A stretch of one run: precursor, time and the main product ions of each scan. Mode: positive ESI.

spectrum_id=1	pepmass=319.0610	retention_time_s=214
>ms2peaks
301.135, 33
287.160, 47
283.134, 100
278.182, 35
277.122, 38
276.215, 29
259.071, 40
250.069, 28
235.076, 28
233.085, 32
186.824, 32
181.048, 31
172.087, 29
167.037, 68
166.060, 27
153.019, 80
139.039, 30
77.039, 37

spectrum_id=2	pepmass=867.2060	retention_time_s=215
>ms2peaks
575.126, 7
575.103, 11
426.088, 15
425.088, 33
405.095, 43
394.101, 9
393.106, 11
393.087, 13
332.046, 8
331.046, 33
297.075, 10
279.065, 16
275.054, 17
273.076, 18
255.065, 66
231.066, 21
153.018, 100
123.047, 10

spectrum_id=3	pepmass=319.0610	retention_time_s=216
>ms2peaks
294.051, 5
197.016, 5
168.035, 6
167.034, 100
165.055, 19
153.019, 5
148.048, 5
147.045, 16
139.038, 6
123.045, 20

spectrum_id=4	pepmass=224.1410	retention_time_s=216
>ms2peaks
166.060, 11
165.056, 100
141.958, 6
121.066, 41
119.048, 5
101.951, 15
97.969, 14
93.070, 31
79.055, 8

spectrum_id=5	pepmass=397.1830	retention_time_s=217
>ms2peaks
380.157, 11
379.155, 36
361.146, 9
354.148, 50
353.137, 8
351.119, 32
349.151, 10
337.141, 10
335.131, 13
325.111, 12
308.105, 9
274.119, 18
273.112, 100
243.102, 17
225.091, 10
213.089, 17
151.075, 9
137.060, 45

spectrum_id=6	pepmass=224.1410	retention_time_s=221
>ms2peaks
166.058, 10
165.055, 100
141.960, 8
121.066, 25
101.950, 15
97.969, 11
93.070, 26
79.055, 8
60.080, 5

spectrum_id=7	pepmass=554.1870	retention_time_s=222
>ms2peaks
536.126, 5
403.129, 5
397.184, 7
387.146, 4
384.147, 11
339.080, 4
311.090, 4
263.108, 19
262.109, 100
251.112, 6
250.106, 44
231.103, 4
189.057, 4
165.054, 4
123.045, 5
112.076, 40

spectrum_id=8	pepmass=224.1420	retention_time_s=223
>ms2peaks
166.059, 15
165.056, 100
141.962, 5
138.972, 4
121.066, 32
119.051, 9
101.951, 18
97.971, 16
93.071, 31
79.055, 10

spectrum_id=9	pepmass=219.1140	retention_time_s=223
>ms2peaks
203.178, 20
201.099, 21
201.087, 19
190.097, 14
189.092, 100
186.071, 19
178.123, 39
175.071, 20
174.070, 32
159.081, 30
157.065, 22
141.072, 18
136.932, 29
135.115, 25
134.955, 25
131.087, 30
119.087, 17
119.050, 24

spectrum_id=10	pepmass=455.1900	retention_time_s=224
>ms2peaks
301.070, 7
290.073, 17
289.071, 100
231.101, 9
205.050, 4
163.039, 9
151.040, 12
140.044, 7
139.040, 96
121.102, 10
93.070, 5

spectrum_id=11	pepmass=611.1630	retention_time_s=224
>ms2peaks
309.096, 22
304.054, 10
303.051, 64
148.049, 10
147.045, 100

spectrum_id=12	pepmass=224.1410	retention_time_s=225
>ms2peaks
166.061, 9
165.056, 100
141.960, 7
121.065, 24
101.950, 19
97.968, 9
93.071, 30
79.055, 7

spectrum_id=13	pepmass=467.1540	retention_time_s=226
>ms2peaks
304.091, 12
303.085, 32
301.071, 5
179.035, 30
167.032, 27
153.021, 7
153.011, 5
147.045, 100
123.044, 30

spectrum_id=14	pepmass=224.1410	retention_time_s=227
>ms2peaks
166.060, 15
165.055, 100
141.959, 11
137.963, 5
121.065, 31
101.950, 19
97.969, 12
93.070, 34
79.054, 7

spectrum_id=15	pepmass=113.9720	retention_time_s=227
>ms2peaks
107.942, 23
93.003, 47
91.055, 46
91.010, 26
89.038, 14
77.039, 100
72.998, 57
72.938, 42
72.013, 22
69.069, 14
58.066, 83

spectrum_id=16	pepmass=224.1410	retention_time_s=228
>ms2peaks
166.061, 13
165.056, 100
141.959, 7
121.066, 38
119.050, 5
113.965, 5
101.952, 21
97.969, 9
93.070, 33
79.055, 6

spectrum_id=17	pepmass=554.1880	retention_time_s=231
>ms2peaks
385.148, 5
384.145, 20
339.089, 5
263.110, 8
262.108, 54
251.111, 15
250.108, 100
205.050, 11

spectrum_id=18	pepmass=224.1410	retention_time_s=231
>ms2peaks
166.059, 12
165.054, 100
141.960, 11
121.066, 27
119.051, 6
101.950, 17
97.969, 13
93.070, 35
79.055, 5

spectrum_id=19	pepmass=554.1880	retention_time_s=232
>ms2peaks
384.143, 16
263.112, 5
262.107, 38
251.111, 14
250.107, 100
205.050, 12

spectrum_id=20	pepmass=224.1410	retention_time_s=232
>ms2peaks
166.058, 10
165.055, 100
163.072, 6
141.961, 8
141.936, 4
121.065, 25
119.050, 4
101.951, 18
97.970, 13
94.073, 4
93.071, 27
91.053, 4
79.055, 6

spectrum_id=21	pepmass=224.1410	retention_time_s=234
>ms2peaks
182.960, 4
166.059, 15
165.055, 100
163.073, 13
142.978, 5
141.959, 7
121.065, 40
119.050, 8
101.952, 17
97.969, 19
93.070, 37
79.054, 11
60.080, 4
58.065, 5

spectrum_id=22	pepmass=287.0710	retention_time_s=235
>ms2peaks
230.139, 49
213.052, 18
206.937, 36
165.019, 23
153.018, 37
147.046, 33
139.041, 100
123.047, 28
122.037, 16
114.943, 18
81.072, 24

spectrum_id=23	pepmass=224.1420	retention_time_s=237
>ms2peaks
166.057, 16
165.055, 100
121.064, 23
119.052, 7
101.950, 15
97.969, 13
93.071, 33
79.055, 11
58.063, 4

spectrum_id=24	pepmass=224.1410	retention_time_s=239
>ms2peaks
182.964, 4
166.065, 7
166.054, 5
165.055, 100
141.960, 14
121.065, 25
101.950, 16
97.969, 16
93.070, 41
79.054, 10

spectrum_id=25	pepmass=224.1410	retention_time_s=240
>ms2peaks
166.059, 8
165.055, 100
141.960, 4
121.065, 21
101.952, 18
97.970, 13
93.070, 26
79.055, 6

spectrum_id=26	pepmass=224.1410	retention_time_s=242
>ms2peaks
166.059, 10
165.055, 100
121.065, 32
119.052, 4
101.951, 20
97.968, 11
93.071, 30
79.054, 7

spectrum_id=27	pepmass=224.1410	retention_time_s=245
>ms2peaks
166.059, 8
165.055, 100
142.973, 4
141.957, 4
122.070, 5
121.066, 29
101.951, 17
97.969, 11
93.070, 30
79.055, 7

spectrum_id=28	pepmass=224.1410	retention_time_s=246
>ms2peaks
166.056, 12
165.056, 100
141.960, 7
121.065, 28
101.951, 13
97.969, 14
93.070, 30
79.054, 11

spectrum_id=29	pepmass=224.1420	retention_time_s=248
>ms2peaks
166.059, 10
165.056, 100
141.958, 13
137.965, 6
121.065, 34
119.049, 8
101.951, 25
97.968, 12
93.070, 31
79.054, 7

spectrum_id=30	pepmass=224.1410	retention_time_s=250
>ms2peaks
182.963, 4
166.058, 12
165.055, 100
141.960, 12
121.066, 32
119.049, 4
101.950, 24
97.969, 16
93.070, 31
79.054, 10
58.065, 6

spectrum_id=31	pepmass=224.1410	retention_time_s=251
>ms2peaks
166.060, 13
165.055, 100
141.957, 7
121.066, 24
119.050, 5
101.950, 21
97.970, 14
93.070, 27
79.054, 7
58.065, 6

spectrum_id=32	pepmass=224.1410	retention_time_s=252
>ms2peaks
166.059, 9
165.054, 100
141.961, 7
121.065, 27
101.951, 20
97.969, 14
93.071, 22
60.081, 6

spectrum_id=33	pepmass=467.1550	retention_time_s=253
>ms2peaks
320.088, 6
319.082, 30
287.093, 17
164.039, 7
163.039, 100
161.131, 4
147.045, 7
132.053, 11
131.051, 65

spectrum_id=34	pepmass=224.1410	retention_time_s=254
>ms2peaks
166.057, 10
165.056, 100
141.959, 6
121.066, 36
101.951, 30
97.970, 19
93.070, 38
79.054, 7

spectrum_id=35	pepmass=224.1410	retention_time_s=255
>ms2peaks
195.056, 10
167.061, 12
166.057, 11
165.055, 100
141.957, 10
121.065, 26
101.950, 29
97.970, 16
93.071, 33
91.054, 5
79.055, 12
58.064, 5

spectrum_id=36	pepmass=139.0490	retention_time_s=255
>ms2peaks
125.016, 6
122.035, 5
121.974, 6
120.028, 6
115.051, 5
111.044, 9
110.072, 10
102.014, 30
101.958, 7
100.957, 29
99.968, 6
98.985, 34
98.962, 100
98.074, 13
86.003, 6
70.011, 7
61.007, 10

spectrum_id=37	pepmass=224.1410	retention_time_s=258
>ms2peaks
166.060, 9
165.055, 100
141.960, 7
121.066, 17
101.951, 23
97.970, 10
93.071, 30
79.054, 8
58.065, 6

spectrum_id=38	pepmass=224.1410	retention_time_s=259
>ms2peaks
166.059, 7
165.055, 100
142.973, 6
141.958, 5
137.962, 5
121.066, 26
119.049, 5
101.952, 22
97.972, 8
93.070, 33
91.054, 4
79.055, 5

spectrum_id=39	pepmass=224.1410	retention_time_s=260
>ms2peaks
166.058, 9
165.055, 100
141.958, 7
121.065, 32
119.049, 7
101.950, 24
97.969, 11
93.070, 34
79.056, 11
60.081, 5

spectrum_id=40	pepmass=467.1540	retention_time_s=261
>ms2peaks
320.084, 10
319.081, 50
317.102, 5
287.090, 19
164.042, 13
163.040, 100
132.053, 8
131.050, 69

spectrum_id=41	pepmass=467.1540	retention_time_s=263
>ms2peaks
320.086, 9
319.081, 36
287.091, 18
164.043, 8
163.040, 100
132.051, 7
131.050, 55

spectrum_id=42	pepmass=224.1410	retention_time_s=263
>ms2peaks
166.057, 7
165.055, 100
141.959, 5
121.065, 29
119.048, 4
101.949, 30
97.970, 13
93.070, 34
79.055, 6
58.065, 5

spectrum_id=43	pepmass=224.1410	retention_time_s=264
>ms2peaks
166.057, 13
165.055, 100
141.959, 6
141.937, 5
121.065, 41
119.050, 4
101.950, 26
97.969, 14
93.070, 36
79.055, 8
58.065, 5

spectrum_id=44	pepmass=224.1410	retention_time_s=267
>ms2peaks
182.961, 5
166.056, 8
165.054, 100
137.965, 4
121.066, 21
101.950, 28
97.968, 9
93.070, 24
79.053, 10

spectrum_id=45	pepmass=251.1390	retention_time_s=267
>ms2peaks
213.154, 9
210.067, 8
207.156, 13
197.138, 9
193.102, 13
193.084, 67
188.917, 12
176.908, 9
170.916, 16
169.908, 100
168.918, 15
166.918, 10
161.974, 10
148.043, 9
139.039, 14
128.983, 9
95.084, 19
93.073, 10

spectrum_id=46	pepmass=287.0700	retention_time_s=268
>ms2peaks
257.134, 100
252.003, 48
229.138, 36
211.164, 33
205.044, 38
179.140, 40
167.112, 40
163.039, 34
161.131, 35
161.019, 57
151.039, 38
139.040, 93
123.115, 37
123.043, 61
119.088, 60
84.075, 50
83.061, 34
81.073, 44

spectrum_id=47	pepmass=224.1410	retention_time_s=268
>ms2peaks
166.057, 12
165.056, 100
141.928, 5
121.065, 30
119.051, 6
101.950, 34
97.969, 13
93.071, 33
79.054, 8

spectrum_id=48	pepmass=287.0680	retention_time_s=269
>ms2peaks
261.131, 12
257.131, 12
249.042, 29
239.158, 19
234.747, 11
230.129, 15
210.186, 12
205.052, 12
170.906, 15
165.912, 17
163.040, 11
153.905, 32
139.040, 100
131.050, 18
128.052, 10
124.048, 11
123.046, 15
113.965, 11

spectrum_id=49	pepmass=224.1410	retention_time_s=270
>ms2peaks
166.057, 9
165.056, 100
142.976, 4
121.065, 30
119.047, 5
101.951, 27
97.970, 8
93.070, 38
91.054, 5
79.055, 8

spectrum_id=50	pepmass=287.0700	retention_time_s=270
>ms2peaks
262.241, 17
247.011, 16
232.133, 14
219.996, 18
207.067, 13
205.049, 31
204.985, 16
179.065, 18
173.986, 17
168.913, 24
164.983, 20
163.037, 16
147.044, 28
139.041, 100
123.043, 54
107.083, 24
91.993, 22
81.071, 25

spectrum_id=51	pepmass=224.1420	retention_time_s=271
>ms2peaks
166.059, 10
165.055, 100
141.960, 5
132.045, 8
121.066, 23
101.950, 19
97.969, 8
93.071, 24
79.055, 8

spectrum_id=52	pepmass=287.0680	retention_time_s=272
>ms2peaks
268.983, 9
262.076, 8
259.108, 7
257.049, 33
249.050, 26
246.996, 8
245.083, 11
245.038, 14
218.080, 9
189.159, 8
187.121, 7
172.012, 8
165.055, 9
163.038, 10
159.120, 9
139.039, 100
123.045, 26
113.028, 8

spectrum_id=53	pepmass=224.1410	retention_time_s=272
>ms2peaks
166.060, 12
165.055, 100
141.958, 6
138.972, 5
121.065, 35
119.050, 5
101.951, 31
97.969, 7
93.070, 35
79.055, 8

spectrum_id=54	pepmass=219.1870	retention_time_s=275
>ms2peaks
204.147, 14
203.143, 100
188.127, 4
178.123, 5
163.039, 8
145.017, 4
136.932, 12
133.101, 5
133.028, 6
121.103, 6
119.050, 10

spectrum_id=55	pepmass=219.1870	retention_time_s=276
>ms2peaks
204.150, 12
203.144, 100
178.122, 27
163.042, 9
161.130, 9
145.102, 5
136.932, 28
128.062, 5
121.101, 4
119.050, 18
105.077, 4
93.072, 4
58.066, 5

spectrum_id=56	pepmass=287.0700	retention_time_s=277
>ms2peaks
269.091, 15
249.050, 50
243.170, 13
241.052, 14
213.052, 58
207.071, 16
165.053, 29
159.981, 14
147.048, 11
140.865, 12
139.040, 100
132.049, 15
131.911, 10
123.993, 33
123.047, 21
95.085, 11
95.036, 11
59.919, 11

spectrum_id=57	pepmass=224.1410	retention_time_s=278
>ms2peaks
166.059, 7
165.055, 100
121.065, 24
119.048, 7
101.952, 31
97.970, 9
93.070, 28
79.055, 8
60.083, 5

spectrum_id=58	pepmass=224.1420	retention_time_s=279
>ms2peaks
166.058, 11
165.055, 100
142.975, 8
121.066, 24
119.049, 4
101.950, 22
97.970, 6
93.071, 29
79.054, 9

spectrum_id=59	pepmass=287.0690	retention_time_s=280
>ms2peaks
282.067, 27
255.051, 22
249.048, 100
182.895, 17
175.007, 22
169.913, 18
167.037, 23
165.054, 19
163.040, 33
147.046, 64
142.961, 16
139.040, 99
131.049, 28
123.044, 27
120.055, 32
119.051, 25
96.085, 27
81.069, 16

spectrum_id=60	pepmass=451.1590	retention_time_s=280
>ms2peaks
304.090, 11
303.087, 45
287.092, 16
148.048, 11
147.045, 100
132.054, 7
131.050, 67

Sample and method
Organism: Camellia sinensis
Material: green tea
Project: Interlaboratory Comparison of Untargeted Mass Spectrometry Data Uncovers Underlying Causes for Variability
